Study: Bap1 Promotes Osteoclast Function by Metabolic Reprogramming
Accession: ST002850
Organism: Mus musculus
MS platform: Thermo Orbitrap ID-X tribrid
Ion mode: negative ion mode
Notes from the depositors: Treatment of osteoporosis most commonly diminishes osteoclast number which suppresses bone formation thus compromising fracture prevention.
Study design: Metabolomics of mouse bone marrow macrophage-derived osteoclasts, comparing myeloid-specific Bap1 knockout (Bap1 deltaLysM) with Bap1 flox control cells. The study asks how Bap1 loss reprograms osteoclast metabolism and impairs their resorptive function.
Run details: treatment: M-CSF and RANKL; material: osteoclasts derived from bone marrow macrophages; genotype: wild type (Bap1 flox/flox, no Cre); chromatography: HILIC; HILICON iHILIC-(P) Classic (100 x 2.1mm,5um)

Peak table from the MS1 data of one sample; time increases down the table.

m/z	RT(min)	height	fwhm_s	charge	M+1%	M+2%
608.839	6.70	3.3e3	13	-	-	-
585.080	6.70	3.0e3	7	-	-	-
96.948	6.70	1.7e3	9	-	-	-
142.975	6.70	1.5e3	9	-	-	-
96.911	6.70	1.5e3	9	-	-	-
302.534	6.73	1.7e4	11	2	22	-
429.060	6.73	6.8e3	9	-	-	-
334.880	6.73	6.7e3	9	-	-	-
704.056	6.73	3.7e3	7	-	-	-
233.078	6.73	3.5e3	11	-	-	-
197.895	6.73	3.2e3	15	-	-	-
558.067	6.73	2.5e3	9	-	-	-
487.096	6.73	2.2e3	11	-	-	-
221.984	6.73	2.1e3	18	-	-	-
165.019	6.73	2.0e3	11	-	-	-
96.940	6.73	1.5e3	9	-	-	-
196.895	6.76	2.5e4	16	-	-	-
607.072	6.76	1.8e4	9	1	27	-
78.960	6.76	1.5e4	15	-	-	-
78.961	6.76	7.8e3	11	-	-	-
254.913	6.76	5.6e3	22	-	-	-
67.343	6.76	5.0e3	9	-	-	-
180.952	6.76	4.8e3	24	-	-	-
503.243	6.76	3.7e3	7	-	-	-
704.044	6.76	3.6e3	7	-	-	-
308.058	6.76	2.9e3	20	-	-	-
503.251	6.76	2.8e3	9	-	-	-
67.342	6.76	1.8e3	9	-	-	-
347.038	6.76	1.6e3	11	-	-	-
287.173	6.76	1.5e3	9	-	-	-
302.533	6.79	2.6e4	9	-	-	-
163.025	6.79	2.0e4	9	-	-	-
210.028	6.79	1.2e4	7	-	-	-
67.342	6.79	7.2e3	9	-	-	-
136.962	6.79	3.5e3	22	-	-	-
481.055	6.79	3.4e3	11	-	-	-
266.045	6.79	2.0e3	7	-	-	-
83.025	6.82	1.5e4	9	-	-	-
230.991	6.82	8.3e3	9	-	-	-
481.061	6.82	6.2e3	11	-	-	-
201.052	6.82	3.3e3	7	-	-	-
290.099	6.82	2.3e3	9	-	-	-
341.194	6.82	1.5e3	7	-	-	-
275.022	6.85	4.7e3	7	-	-	-
260.089	6.85	3.6e3	11	-	-	-
346.057	6.85	3.4e3	11	-	-	-
136.051	6.85	1.6e3	13	-	-	-
333.059	6.88	2.2e4	9	1	7	-
711.121	6.88	9.2e3	7	1	22	-
281.031	6.88	8.7e3	9	-	-	-
306.066	6.88	7.6e3	9	2	33	-
711.110	6.88	6.6e3	9	-	-	-
161.045	6.88	6.5e3	15	-	-	-
133.018	6.88	6.2e3	11	1	15	-
239.077	6.88	6.0e3	11	-	-	-
516.205	6.88	3.9e3	9	2	73	-
321.063	6.88	3.7e3	7	-	-	-
219.978	6.88	3.6e3	7	-	-	-
277.033	6.88	3.5e3	9	-	-	-
335.966	6.88	3.0e3	6	-	-	-
161.994	6.88	3.0e3	15	-	-	-
222.062	6.88	2.9e3	11	-	-	-
747.273	6.88	2.1e3	13	-	-	-
494.105	6.88	2.0e3	13	-	-	-
223.994	6.88	2.0e3	19	-	-	-
72.993	6.88	1.9e3	22	-	-	-
68.127	6.91	8.7e3	7	-	-	-
290.088	6.91	5.9e3	9	-	-	-
313.188	6.91	5.2e3	9	-	-	-
140.015	6.91	4.7e3	11	-	-	-
259.971	6.91	4.4e3	9	-	-	-
426.163	6.91	4.0e3	7	-	-	-
228.063	6.91	3.3e3	7	-	-	-
133.019	6.91	3.1e3	13	-	-	-
68.127	6.91	2.6e3	9	-	-	-
231.028	6.91	2.2e3	7	-	-	-
325.031	6.91	2.2e3	9	-	-	-
280.104	6.91	1.9e3	9	-	-	-
219.062	6.91	1.7e3	13	-	-	-
123.902	6.94	2.4e4	32	-	-	-
130.087	6.94	2.1e4	13	-	-	-
99.020	6.94	1.6e4	9	-	-	-
614.137	6.94	1.4e4	11	1	44	-
324.529	6.94	1.2e4	11	-	-	-
87.009	6.94	1.1e4	11	-	-	-
152.986	6.94	1.0e4	11	-	-	-
420.021	6.94	9.1e3	9	1	16	-
463.063	6.94	4.1e3	7	-	-	-
71.014	6.94	3.3e3	36	-	-	-
650.069	6.94	3.2e3	7	-	-	-
160.518	6.94	2.2e3	9	-	-	-
203.067	6.94	2.2e3	9	-	-	-
467.089	6.94	2.1e3	7	-	-	-
217.989	6.94	1.8e3	13	-	-	-
534.217	6.94	1.7e3	8	-	-	-
147.030	6.97	5.2e3	9	-	-	-
244.142	6.97	2.4e3	11	-	-	-
314.965	6.97	1.8e3	9	-	-	-
266.034	7.00	1.7e4	13	-	-	-
216.135	7.00	1.2e4	9	-	-	-
156.946	7.00	8.0e3	31	-	-	-
236.988	7.00	5.5e3	13	-	-	-
326.066	7.00	3.4e3	9	-	-	-
344.027	7.00	2.2e3	8	-	-	-
325.078	7.00	2.1e3	9	-	-	-
188.056	7.00	2.0e3	9	-	-	-
323.029	7.00	1.6e3	62	-	-	-
130.087	7.04	2.6e4	17	-	-	-
100.986	7.04	1.2e4	17	-	-	-
174.957	7.04	1.0e4	26	-	-	-
80.965	7.04	9.2e3	24	-	-	-
426.023	7.04	6.5e3	9	-	-	-
223.987	7.04	2.7e3	9	-	-	-
603.273	7.04	2.4e3	8	-	-	-
360.141	7.04	2.4e3	9	-	-	-
362.051	7.04	1.8e3	8	-	-	-
496.120	7.04	1.7e3	11	-	-	-
251.041	7.07	1.3e4	11	-	-	-
116.928	7.07	1.0e4	15	-	-	-
241.012	7.07	5.2e3	9	-	-	-
495.601	7.07	4.9e3	9	2	49	-
141.020	7.07	3.1e3	26	-	-	-
105.019	7.07	2.8e3	11	-	-	-
475.226	7.07	2.6e3	8	-	-	-
390.199	7.07	2.1e3	17	-	-	-
133.052	7.07	1.4e3	32	-	-	-
189.052	7.10	2.9e4	6	1	5	-
430.206	7.10	1.5e4	8	-	-	-
495.099	7.10	1.5e4	9	2	34	-
495.103	7.10	1.4e4	9	2	35	-
101.024	7.10	9.8e3	15	-	-	-
520.453	7.10	8.1e3	8	-	-	-
480.565	7.10	7.2e3	9	-	-	-
337.082	7.10	5.3e3	9	-	-	-
236.024	7.10	5.0e3	13	-	-	-
746.288	7.10	3.2e3	8	-	-	-
746.276	7.10	2.9e3	9	-	-	-
416.159	7.10	2.0e3	11	-	-	-
167.058	7.10	1.8e3	74	-	-	-
308.044	7.10	1.5e3	8	-	-	-
520.202	7.13	5.5e3	9	-	-	-
261.038	7.13	3.6e3	9	-	-	-
122.907	7.13	3.1e3	43	-	-	-
260.137	7.13	2.8e3	8	-	-	-
145.062	7.13	2.4e3	13	-	-	-
693.941	7.13	2.2e3	9	3	138	-
560.141	7.13	1.5e3	8	-	-	-
128.035	7.16	3.4e4	32	-	-	-
116.928	7.16	1.2e4	6	-	-	-
76.970	7.16	1.0e4	58	-	-	-
469.546	7.16	8.7e3	9	-	-	-
146.046	7.16	7.8e3	19	-	-	-
147.030	7.16	6.7e3	23	-	-	-
74.025	7.19	2.5e4	30	-	-	-
95.980	7.19	1.3e4	40	1	14	-
232.130	7.19	1.2e4	11	-	-	-
96.977	7.19	7.7e3	30	-	-	-
426.014	7.19	4.5e3	8	-	-	-
304.035	7.19	3.8e3	8	-	-	-
346.125	7.19	3.5e3	9	-	-	-
252.924	7.19	2.9e3	28	-	-	-
299.173	7.19	2.5e3	11	-	-	-
140.917	7.19	1.8e3	28	-	-	-
651.099	7.19	1.6e3	9	-	-	-
199.098	7.19	1.6e3	98	-	-	-
609.073	7.19	1.6e3	8	-	-	-
91.040	7.22	9.7e3	23	-	-	-
160.025	7.22	5.8e3	34	-	-	-
503.164	7.22	4.0e3	13	-	-	-
214.833	7.22	2.4e3	38	-	-	-
136.051	7.22	1.8e3	42	-	-	-
132.868	7.22	1.8e3	36	-	-	-
168.991	7.22	1.6e3	8	-	-	-
158.944	7.22	1.5e3	19	-	-	-
103.004	7.22	1.5e3	79	-	-	-
116.035	7.26	2.5e4	36	-	-	-
100.986	7.26	1.6e4	19	-	-	-
126.905	7.26	1.0e4	11	-	-	-
154.947	7.26	9.0e3	51	-	-	-
289.033	7.26	6.8e3	13	-	-	-
266.088	7.26	4.0e3	13	-	-	-
503.160	7.26	3.9e3	15	-	-	-
234.914	7.26	2.7e3	23	-	-	-
260.126	7.26	2.6e3	11	-	-	-
467.036	7.26	2.5e3	8	-	-	-
242.176	7.26	2.0e3	55	-	-	-
259.023	7.29	3.1e4	11	1	6	-
116.928	7.29	1.6e4	17	-	-	-
93.001	7.29	1.5e4	25	-	-	-
174.957	7.29	1.2e4	11	-	-	-
172.958	7.29	8.9e3	49	-	-	-
535.039	7.29	6.6e3	9	-	-	-
235.954	7.29	6.4e3	17	-	-	-
347.168	7.29	4.3e3	11	-	-	-
168.981	7.29	4.2e3	13	-	-	-
174.041	7.29	3.6e3	28	-	-	-
482.104	7.29	2.9e3	9	-	-	-
398.130	7.29	1.9e3	8	-	-	-
159.031	7.29	1.5e3	77	-	-	-
175.036	7.32	1.7e4	8	-	-	-
